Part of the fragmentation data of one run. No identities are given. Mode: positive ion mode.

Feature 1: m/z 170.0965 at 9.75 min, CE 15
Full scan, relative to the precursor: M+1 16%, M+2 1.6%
170.0946 ... 100%, 137.0999 ... 35%, 152.0587 ... 34%, 130.0641 ... 20%, 159.1765 ... 20%, 106.0621 ... 18%, 128.0605 ... 14%, 143.8945 ... 12%, 149.1716 ... 12%, 116.0420 ... 11%, 131.0645 ... 11%, 157.0877 ... 11%, 111.9902 ... 9%, 106.0661 ... 9%, 153.0734 ... 9%, 155.0699 ... 9%, 141.0542 ... 8%, 153.1848 ... 8%, 154.0374 ... 8%, 123.0855 ... 8%, 148.9834 ... 8%, 140.0517 ... 7%, 168.0813 ... 7%, 114.8459 ... 7%, 104.9707 ... 7%, 117.0676 ... 7%, 138.0099 ... 7%, 116.8454 ... 6%, 127.0824 ... 6%, 153.8619 ... 6%, 108.0726 ... 6%, 126.9227 ... 6%, 130.9819 ... 6%, 162.2106 ... 6%, 100.8647 ... 6%, 111.0415 ... 6%

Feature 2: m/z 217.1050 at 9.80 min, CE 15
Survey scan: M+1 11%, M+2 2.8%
131.0619 ... 100%, 148.1090 ... 80%, 161.0958 ... 80%, 143.0724 ... 68%, 161.0656 ... 66%, 178.0762 ... 57%, 128.0668 ... 57%, 176.0839 ... 51%, 202.0793 ... 51%, 144.0775 ... 49%, 117.0569 ... 46%, 143.0645 ... 43%, 184.0929 ... 43%, 177.8269 ... 40%

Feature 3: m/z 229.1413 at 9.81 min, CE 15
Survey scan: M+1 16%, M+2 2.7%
146.0983 ... 100%, 229.1419 ... 88%, 148.0904 ... 75%, 161.0847 ... 67%, 190.1562 ... 57%, 149.9393 ... 55%, 142.0860 ... 53%, 144.0726 ... 51%, 203.0902 ... 51%, 176.0689 ... 49%, 189.1427 ... 45%, 103.0556 ... 41%, 170.0805 ... 39%, 190.0813 ... 39%, 106.0640 ... 37%, 144.0797 ... 31%, 153.1368 ... 29%, 212.2373 ... 29%

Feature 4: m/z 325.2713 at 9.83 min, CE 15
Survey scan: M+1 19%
325.2731 ... 100%, 271.7814 ... 19%, 115.1466 ... 18%, 187.8930 ... 18%, 311.2704 ... 17%, 167.2010 ... 16%, 211.7553 ... 16%, 274.0198 ... 15%, 215.1868 ... 14%, 107.1290 ... 13%, 200.1391 ... 13%, 285.7635 ... 12%, 151.0198 ... 12%, 167.8461 ... 11%, 255.0779 ... 11%, 276.1259 ... 11%, 304.8820 ... 11%, 155.0700 ... 11%, 227.1084 ... 10%, 234.1880 ... 10%, 111.9872 ... 10%, 187.7812 ... 10%, 199.0986 ... 10%, 237.9724 ... 10%, 240.8673 ... 10%, 122.9297 ... 9%, 227.9516 ... 9%, 282.1322 ... 9%, 187.0886 ... 9%, 200.2349 ... 9%, 182.1561 ... 8%, 228.1689 ... 8%, 150.8318 ... 8%, 166.8580 ... 8%, 226.7531 ... 8%, 103.0627 ... 8%

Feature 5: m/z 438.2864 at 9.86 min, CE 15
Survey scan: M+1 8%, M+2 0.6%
419.2727 ... 100%, 426.3562 ... 71%, 391.2697 ... 48%, 381.0416 ... 44%, 381.9208 ... 42%, 365.2657 ... 40%, 218.9198 ... 39%, 408.2554 ... 37%, 299.1600 ... 35%, 397.2020 ... 34%, 402.7765 ... 34%, 371.1536 ... 32%, 351.6838 ... 31%, 220.8162 ... 27%, 291.9070 ... 26%, 378.3863 ... 26%, 130.0889 ... 24%, 295.1698 ... 24%, 358.6627 ... 24%, 172.9471 ... 23%

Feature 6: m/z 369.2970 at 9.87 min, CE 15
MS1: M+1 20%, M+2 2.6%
369.2978 ... 100%, 256.0643 ... 20%, 233.0214 ... 15%, 297.2431 ... 15%, 355.2191 ... 15%, 158.0678 ... 13%, 285.0112 ... 10%, 200.8652 ... 9%, 299.8011 ... 9%, 238.9791 ... 7%, 187.0557 ... 7%, 217.1094 ... 7%, 324.3344 ... 7%, 184.8889 ... 6%, 268.2637 ... 5%

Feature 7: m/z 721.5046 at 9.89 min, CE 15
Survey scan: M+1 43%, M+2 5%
721.5056 ... 100%, 182.0496 ... 4%, 444.7437 ... 4%, 251.0777 ... 3%, 708.4791 ... 3%, 264.8742 ... 3%, 335.8200 ... 3%, 124.1473 ... 3%, 258.2563 ... 2%, 439.7161 ... 2%, 473.8071 ... 2%, 124.9899 ... 2%, 650.5011 ... 2%, 179.0115 ... 2%, 313.8874 ... 2%, 361.2272 ... 2%, 473.2985 ... 2%, 119.8776 ... 2%, 164.0652 ... 2%, 176.8085 ... 2%, 254.8141 ... 2%, 286.1442 ... 2%, 697.3033 ... 2%, 244.2853 ... 2%, 394.3831 ... 2%, 401.9832 ... 2%, 653.2822 ... 2%, 425.7723 ... 2%, 143.9782 ... 2%, 273.1795 ... 2%, 426.0433 ... 2%, 606.0858 ... 2%, 713.1649 ... 2%, 153.8318 ... 2%, 299.3339 ... 2%, 598.2444 ... 2%

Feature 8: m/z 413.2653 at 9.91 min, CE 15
376.3395 ... 100%, 338.3005 ... 75%, 350.1887 ... 56%, 318.6752 ... 50%, 413.2709 ... 36%, 102.1167 ... 36%, 355.2273 ... 35%, 233.1156 ... 31%, 295.2052 ... 29%, 372.1680 ... 28%, 186.9111 ... 26%, 312.1902 ... 26%, 345.0680 ... 26%, 227.1182 ... 26%, 370.3036 ... 25%, 292.1549 ... 24%, 378.3546 ... 22%, 184.8871 ... 21%, 298.2794 ... 21%, 408.0203 ... 21%, 242.8437 ... 19%, 275.8064 ... 19%, 300.8900 ... 19%

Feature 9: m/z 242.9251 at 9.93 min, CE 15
201.0436 ... 100%, 185.0936 ... 92%, 215.1655 ... 75%, 172.1103 ... 67%, 218.0961 ... 67%, 184.0848 ... 63%, 171.0911 ... 57%, 124.0880 ... 55%, 184.8892 ... 49%, 205.1542 ... 49%, 137.0817 ... 47%, 162.1020 ... 47%, 165.1109 ... 45%, 159.2011 ... 43%, 222.8491 ... 39%, 198.1281 ... 37%, 154.0538 ... 32%, 107.0611 ... 31%, 148.0909 ... 31%, 228.2340 ... 31%, 141.0536 ... 29%, 201.1157 ... 29%, 224.1456 ... 29%

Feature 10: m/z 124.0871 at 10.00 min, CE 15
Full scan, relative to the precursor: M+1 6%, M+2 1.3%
124.0866 ... 100%, 102.0465 ... 18%

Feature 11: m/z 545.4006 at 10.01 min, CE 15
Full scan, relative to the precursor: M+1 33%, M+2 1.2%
545.3997 ... 100%, 414.8436 ... 67%, 190.9137 ... 58%, 158.9649 ... 54%, 328.2597 ... 49%, 406.8484 ... 48%, 321.2398 ... 41%, 106.9508 ... 40%, 217.8370 ... 34%, 250.9060 ... 34%, 258.8947 ... 34%, 422.2397 ... 34%, 242.8420 ... 33%, 267.1249 ... 33%, 322.8700 ... 33%, 117.9987 ... 29%, 216.8359 ... 28%, 248.9464 ... 28%, 469.4772 ... 28%, 325.8698 ... 27%, 122.9284 ... 25%, 413.0305 ... 25%, 267.0641 ... 24%, 327.1025 ... 23%, 432.8156 ... 23%, 186.9094 ... 20%, 175.0343 ... 19%, 284.8236 ... 18%, 386.8567 ... 18%, 422.4292 ... 18%, 107.8440 ... 17%, 274.9923 ... 17%

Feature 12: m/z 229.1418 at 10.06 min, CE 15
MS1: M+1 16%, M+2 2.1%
202.0577 ... 100%, 229.1421 ... 91%, 140.1805 ... 87%, 214.1218 ... 76%, 185.0941 ... 65%, 149.0802 ... 52%, 180.0826 ... 52%, 146.0970 ... 50%, 160.0848 ... 48%, 188.1153 ... 48%, 146.0820 ... 41%, 148.0792 ... 41%, 158.1019 ... 37%, 149.0909 ... 35%, 198.1007 ... 35%, 131.0585 ... 33%, 173.1077 ... 33%, 190.1352 ... 33%

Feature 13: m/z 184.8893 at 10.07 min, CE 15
117.0594 ... 100%, 110.0488 ... 97%, 141.0631 ... 77%, 183.0897 ... 70%, 131.0601 ... 63%, 105.0447 ... 56%, 172.1048 ... 53%, 143.0877 ... 50%, 145.0753 ... 47%

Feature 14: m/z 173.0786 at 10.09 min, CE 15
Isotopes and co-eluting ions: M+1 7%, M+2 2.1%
158.0534 ... 100%, 130.9790 ... 86%, 158.0727 ... 83%, 163.0491 ... 81%, 167.8533 ... 81%, 130.0679 ... 72%, 148.0859 ... 67%, 102.9873 ... 64%, 103.0914 ... 63%, 131.0856 ... 61%, 103.0868 ... 59%, 156.0807 ... 56%, 136.1005 ... 53%, 157.0905 ... 50%, 107.0975 ... 49%, 131.9753 ... 47%, 155.0629 ... 47%, 144.0577 ... 44%, 104.0555 ... 42%, 113.9393 ... 42%, 122.9773 ... 42%, 155.0499 ... 42%, 159.0832 ... 42%

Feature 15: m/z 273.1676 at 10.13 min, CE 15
273.1673 ... 100%, 135.0017 ... 36%, 106.0653 ... 34%, 191.1503 ... 26%, 202.1602 ... 26%, 227.0262 ... 26%, 135.9839 ... 24%, 180.0805 ... 24%, 245.0985 ... 23%, 181.0827 ... 20%, 117.0572 ... 19%, 120.0910 ... 19%, 256.1787 ... 18%

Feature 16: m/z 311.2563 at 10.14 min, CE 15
213.1288 ... 100%, 311.2578 ... 84%, 271.1598 ... 49%, 299.2310 ... 35%, 119.0495 ... 33%, 285.1360 ... 32%, 151.1025 ... 28%, 265.1790 ... 28%, 238.8691 ... 26%

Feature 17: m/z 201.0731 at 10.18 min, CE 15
170.0993 ... 100%, 185.0853 ... 79%, 186.1065 ... 64%, 140.1442 ... 62%, 109.9292 ... 60%, 173.0923 ... 60%, 189.1120 ... 60%, 160.0836 ... 55%, 116.0483 ... 53%, 158.0673 ... 51%, 160.0907 ... 47%, 120.0445 ... 46%, 174.1203 ... 45%, 134.0722 ... 43%, 131.0721 ... 40%, 174.1031 ... 38%, 183.0941 ... 38%, 188.0855 ... 35%, 183.9748 ... 34%, 123.0909 ... 32%, 168.1816 ... 32%, 186.0786 ... 32%, 187.1095 ... 32%, 120.0685 ... 30%

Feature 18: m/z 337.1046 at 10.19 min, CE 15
203.0651 ... 100%, 165.1152 ... 84%, 110.0628 ... 56%, 143.0742 ... 56%, 205.0511 ... 56%, 299.1661 ... 49%, 188.0975 ... 48%, 184.8910 ... 35%

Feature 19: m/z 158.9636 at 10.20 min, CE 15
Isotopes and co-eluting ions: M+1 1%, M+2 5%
132.0686 ... 100%, 144.0815 ... 91%, 157.0860 ... 73%, 122.0699 ... 64%, 121.0656 ... 48%, 131.0670 ... 48%, 143.0751 ... 46%, 146.0972 ... 39%, 115.0522 ... 34%, 112.0445 ... 29%, 148.0835 ... 27%

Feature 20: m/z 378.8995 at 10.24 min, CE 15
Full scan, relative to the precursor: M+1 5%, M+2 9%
336.8723 ... 100%, 221.1309 ... 83%, 357.3476 ... 66%, 277.0274 ... 62%, 172.0701 ... 55%, 184.8880 ... 53%, 106.9528 ... 44%, 334.1708 ... 44%, 246.8843 ... 33%, 210.0906 ... 31%, 338.2061 ... 31%, 366.9553 ... 30%, 107.0879 ... 25%, 245.1054 ... 23%, 322.0998 ... 23%, 142.9406 ... 22%

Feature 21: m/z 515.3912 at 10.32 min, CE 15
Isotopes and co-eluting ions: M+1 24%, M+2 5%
515.3896 ... 100%, 217.8432 ... 15%, 200.8624 ... 13%, 184.8892 ... 12%, 214.0343 ... 10%, 397.1948 ... 9%, 147.0677 ... 9%, 349.0591 ... 9%, 335.1049 ... 9%, 186.0303 ... 8%, 299.1431 ... 8%, 106.9505 ... 7%, 178.9698 ... 7%, 293.1587 ... 7%, 247.1283 ... 7%, 329.2508 ... 7%, 335.8988 ... 7%, 213.1214 ... 7%, 273.2636 ... 7%, 292.1013 ... 7%, 232.8090 ... 6%, 415.2669 ... 6%, 252.8802 ... 6%, 324.8478 ... 6%, 342.8600 ... 6%, 213.0110 ... 5%, 246.2289 ... 5%, 445.3571 ... 5%, 198.8657 ... 5%, 218.8342 ... 5%, 513.0523 ... 5%, 239.0278 ... 5%, 303.0012 ... 5%, 392.9450 ... 5%, 402.3618 ... 5%, 412.2150 ... 5%

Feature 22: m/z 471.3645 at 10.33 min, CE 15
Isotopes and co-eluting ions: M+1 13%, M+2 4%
471.3617 ... 100%, 200.8633 ... 28%, 429.8896 ... 16%, 430.2599 ... 14%, 180.1741 ... 12%, 268.8552 ... 11%, 202.8848 ... 9%, 218.8390 ... 9%, 414.6629 ... 9%, 191.0284 ... 7%, 363.0011 ... 7%, 184.8889 ... 7%, 223.0853 ... 6%, 187.0109 ... 6%, 315.1523 ... 6%, 356.8456 ... 6%, 378.9145 ... 6%, 403.1863 ... 6%, 269.2993 ... 5%, 292.9459 ... 5%, 154.9716 ... 5%, 352.8301 ... 5%, 437.2359 ... 5%

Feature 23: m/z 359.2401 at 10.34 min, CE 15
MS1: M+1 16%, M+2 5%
359.2394 ... 100%, 294.0544 ... 9%, 203.0447 ... 9%, 256.9134 ... 5%, 134.9817 ... 5%, 240.1014 ... 5%, 316.1433 ... 4%, 184.8872 ... 4%, 204.1419 ... 3%

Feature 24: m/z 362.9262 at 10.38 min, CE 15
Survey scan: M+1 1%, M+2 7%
325.9233 ... 100%, 285.8700 ... 75%, 292.1871 ... 46%, 351.7188 ... 46%, 119.0093 ... 41%, 210.7547 ... 41%, 315.3389 ... 35%, 319.1348 ... 35%, 182.8947 ... 34%, 195.0731 ... 34%, 184.8859 ... 32%, 184.9789 ... 29%, 240.0894 ... 29%, 260.8662 ... 29%, 325.2743 ... 29%, 136.0944 ... 22%, 149.0238 ... 22%, 224.0340 ... 22%, 265.0834 ... 22%, 320.1875 ... 22%

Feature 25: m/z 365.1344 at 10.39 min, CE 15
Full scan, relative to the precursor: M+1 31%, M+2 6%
133.0239 ... 100%, 348.1700 ... 77%, 316.9927 ... 59%, 216.0604 ... 57%, 176.0764 ... 55%, 347.2001 ... 45%, 243.1045 ... 39%, 327.3972 ... 38%, 232.0964 ... 36%, 308.2317 ... 30%, 327.2275 ... 30%, 158.1160 ... 29%, 365.1320 ... 29%, 231.7828 ... 27%, 256.7222 ... 27%, 131.0069 ... 25%, 232.8088 ... 25%

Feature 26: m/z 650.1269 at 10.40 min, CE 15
409.2203 ... 100%, 648.4196 ... 93%, 106.9512 ... 91%, 564.7154 ... 84%, 422.2426 ... 79%, 572.5964 ... 74%, 650.1176 ... 74%, 561.8836 ... 72%, 377.1440 ... 70%, 454.8847 ... 70%, 582.1949 ... 70%, 347.7854 ... 65%, 485.1733 ... 63%, 493.3045 ... 60%, 257.2238 ... 58%, 411.8363 ... 58%, 174.9360 ... 56%, 455.7973 ... 56%, 417.2224 ... 53%, 517.3168 ... 53%, 158.9635 ... 51%, 186.8842 ... 51%, 258.9478 ... 51%, 312.8789 ... 51%, 584.3718 ... 51%, 308.8714 ... 49%, 176.0260 ... 48%, 354.8568 ... 46%, 122.9233 ... 44%, 178.9671 ... 44%, 312.0792 ... 44%, 375.2915 ... 44%, 252.8749 ... 44%, 363.1949 ... 42%, 242.8522 ... 42%, 126.9085 ... 40%

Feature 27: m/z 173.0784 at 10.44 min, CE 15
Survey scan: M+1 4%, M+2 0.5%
135.0565 ... 100%, 161.0680 ... 100%, 115.1118 ... 98%, 137.0102 ... 70%, 171.1835 ... 66%, 157.0795 ... 66%, 100.8790 ... 64%, 166.8369 ... 64%, 158.8788 ... 55%, 111.1351 ... 51%, 101.8710 ... 49%, 147.0581 ... 49%, 136.0859 ... 45%, 140.1582 ... 45%, 157.9765 ... 43%, 104.0947 ... 40%, 114.1372 ... 40%, 129.0727 ... 40%, 144.8487 ... 40%, 148.0104 ... 40%, 133.0284 ... 38%, 162.9555 ... 38%, 117.0779 ... 36%, 147.9399 ... 36%, 159.0899 ... 36%, 169.1168 ... 36%, 123.9015 ... 36%, 163.9978 ... 34%, 103.9632 ... 32%, 106.0648 ... 32%, 118.0292 ... 32%, 120.1100 ... 32%, 135.0815 ... 32%, 158.0956 ... 32%, 105.0166 ... 30%, 151.8737 ... 30%

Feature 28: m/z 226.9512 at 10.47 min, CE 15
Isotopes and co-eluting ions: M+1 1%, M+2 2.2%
181.7962 ... 100%, 134.9452 ... 79%, 171.0882 ... 76%, 174.0909 ... 76%, 173.1064 ... 69%, 143.0719 ... 60%, 148.0876 ... 57%, 155.0697 ... 45%, 108.0450 ... 43%, 128.1051 ... 43%, 136.8603 ... 36%, 173.0337 ... 36%

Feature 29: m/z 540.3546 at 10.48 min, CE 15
200.8650 ... 100%, 281.9014 ... 98%, 129.1262 ... 56%, 270.9782 ... 56%, 252.8775 ... 49%, 426.2630 ... 49%, 435.9388 ... 46%, 338.8934 ... 44%, 186.8884 ... 41%, 474.2480 ... 41%, 442.7860 ... 39%, 232.8127 ... 37%, 267.1003 ... 37%, 283.2618 ... 37%, 339.1565 ... 37%, 459.7312 ... 37%, 462.4955 ... 37%, 495.4203 ... 34%

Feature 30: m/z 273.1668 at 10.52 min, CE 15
273.1702 ... 100%, 151.1256 ... 24%, 186.0576 ... 22%, 248.1152 ... 21%, 230.0988 ... 15%, 217.0739 ... 14%, 186.1273 ... 13%, 164.0831 ... 12%, 161.2102 ... 10%, 190.1622 ... 10%, 218.1321 ... 10%, 161.1163 ... 9%, 165.0730 ... 9%, 109.0742 ... 9%, 265.2657 ... 8%

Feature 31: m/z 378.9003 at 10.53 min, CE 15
210.0963 ... 100%, 186.0942 ... 69%, 264.0467 ... 66%, 351.2487 ... 63%, 295.9723 ... 60%, 319.1142 ... 60%, 350.2607 ... 60%, 224.1202 ... 57%, 230.1551 ... 57%, 202.0704 ... 54%, 337.1756 ... 51%, 271.1427 ... 49%, 106.9499 ... 46%, 366.9362 ... 46%, 322.8001 ... 43%

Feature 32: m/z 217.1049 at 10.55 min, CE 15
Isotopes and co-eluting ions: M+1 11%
137.0957 ... 100%, 184.0430 ... 63%, 115.0538 ... 60%, 208.2033 ... 60%, 159.0661 ... 57%, 122.0586 ... 47%, 100.9239 ... 43%, 173.1400 ... 39%, 132.0800 ... 37%, 143.0698 ... 35%, 113.8537 ... 34%, 127.8394 ... 34%, 156.9015 ... 34%, 131.0703 ... 31%, 206.1915 ... 31%, 187.1215 ... 30%, 203.8017 ... 30%, 148.0240 ... 29%, 212.0298 ... 29%, 160.1101 ... 28%, 164.0262 ... 28%, 107.9700 ... 27%, 121.1029 ... 27%, 153.0733 ... 27%, 159.0909 ... 27%, 167.1412 ... 27%, 138.9980 ... 25%, 150.0358 ... 25%, 118.0225 ... 25%, 205.0904 ... 24%, 172.9456 ... 23%, 183.9219 ... 23%, 201.1385 ... 23%, 143.8781 ... 20%, 163.9583 ... 20%, 176.1054 ... 20%

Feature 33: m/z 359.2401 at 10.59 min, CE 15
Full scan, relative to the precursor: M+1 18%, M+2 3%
359.2394 ... 100%, 201.8619 ... 8%, 317.1623 ... 8%, 278.1306 ... 6%, 263.1320 ... 6%, 260.0981 ... 5%, 224.0292 ... 5%, 199.0733 ... 4%, 233.1654 ... 4%, 104.0649 ... 3%, 183.0959 ... 3%, 315.1387 ... 3%

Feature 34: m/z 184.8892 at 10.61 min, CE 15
156.0687 ... 100%, 101.9638 ... 86%, 158.1002 ... 86%, 172.0859 ... 44%, 156.0823 ... 42%, 183.0880 ... 39%

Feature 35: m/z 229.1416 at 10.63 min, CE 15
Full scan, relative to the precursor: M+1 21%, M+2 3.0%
175.0878 ... 100%, 229.1413 ... 97%, 146.1017 ... 93%, 199.1139 ... 88%, 146.0859 ... 82%, 123.0928 ... 81%, 179.9946 ... 77%, 171.8380 ... 74%, 133.0538 ... 70%, 142.0898 ... 68%, 211.0955 ... 65%, 168.0370 ... 63%, 174.1237 ... 61%, 146.9713 ... 60%, 141.0703 ... 56%, 212.0630 ... 56%, 102.9651 ... 54%, 124.0840 ... 54%, 149.1536 ... 52%, 189.1239 ... 51%, 188.0637 ... 49%, 156.2001 ... 46%, 188.1216 ... 46%, 110.8895 ... 44%, 127.0535 ... 42%, 204.0569 ... 42%, 204.1254 ... 42%, 134.0943 ... 42%, 132.1549 ... 40%, 142.0758 ... 40%, 193.8232 ... 40%, 107.1199 ... 39%, 179.0165 ... 39%, 209.8452 ... 39%, 217.8251 ... 37%, 223.0685 ... 37%

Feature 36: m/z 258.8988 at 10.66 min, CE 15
131.0615 ... 100%, 160.0987 ... 74%, 190.1322 ... 73%, 160.0911 ... 68%, 161.1069 ... 68%, 148.1117 ... 66%, 195.0638 ... 66%, 170.0833 ... 61%, 150.0999 ... 61%, 244.1686 ... 59%, 243.0668 ... 55%, 218.1441 ... 52%, 175.1006 ... 50%, 227.0945 ... 45%, 237.9624 ... 45%, 175.1249 ... 43%, 191.0939 ... 43%, 206.1176 ... 43%, 185.1750 ... 36%, 256.9583 ... 36%, 132.1033 ... 34%, 230.1878 ... 34%, 146.0932 ... 32%, 206.8875 ... 32%

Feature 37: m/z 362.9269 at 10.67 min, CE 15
229.0877 ... 100%, 226.9515 ... 74%, 182.0589 ... 56%, 219.0654 ... 51%, 280.1499 ... 49%, 282.2024 ... 42%, 229.9862 ... 39%, 229.0781 ... 35%, 321.9433 ... 32%, 123.1001 ... 29%, 163.0703 ... 26%

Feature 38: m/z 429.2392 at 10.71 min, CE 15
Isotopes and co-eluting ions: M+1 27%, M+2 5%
331.2048 ... 100%, 311.2938 ... 98%, 184.8802 ... 86%, 312.2971 ... 75%, 331.1541 ... 72%, 312.2839 ... 64%, 216.8385 ... 62%, 421.7682 ... 56%, 315.1942 ... 50%, 228.9563 ... 46%, 359.2844 ... 46%, 122.9691 ... 42%, 158.9641 ... 42%, 362.2394 ... 36%, 429.2382 ... 36%, 158.0273 ... 32%, 401.1040 ... 32%, 160.9013 ... 30%, 353.7886 ... 30%

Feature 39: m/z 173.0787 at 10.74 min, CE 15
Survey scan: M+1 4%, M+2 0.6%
131.0614 ... 100%, 117.0604 ... 72%, 160.0960 ... 70%, 144.0849 ... 68%, 159.1010 ... 62%, 158.0946 ... 59%, 145.0845 ... 59%, 145.0898 ... 57%, 105.0559 ... 56%, 132.0570 ... 54%, 162.0960 ... 53%, 127.0548 ... 51%, 132.0810 ... 49%, 133.0826 ... 49%

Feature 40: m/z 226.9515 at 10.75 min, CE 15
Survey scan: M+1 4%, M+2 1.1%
146.0987 ... 100%, 120.0826 ... 74%, 147.0586 ... 62%, 135.0995 ... 49%, 106.0661 ... 43%, 189.1119 ... 36%, 209.0796 ... 34%, 144.0806 ... 34%, 100.9591 ... 28%

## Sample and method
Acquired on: Waters SYNAPT G2-S
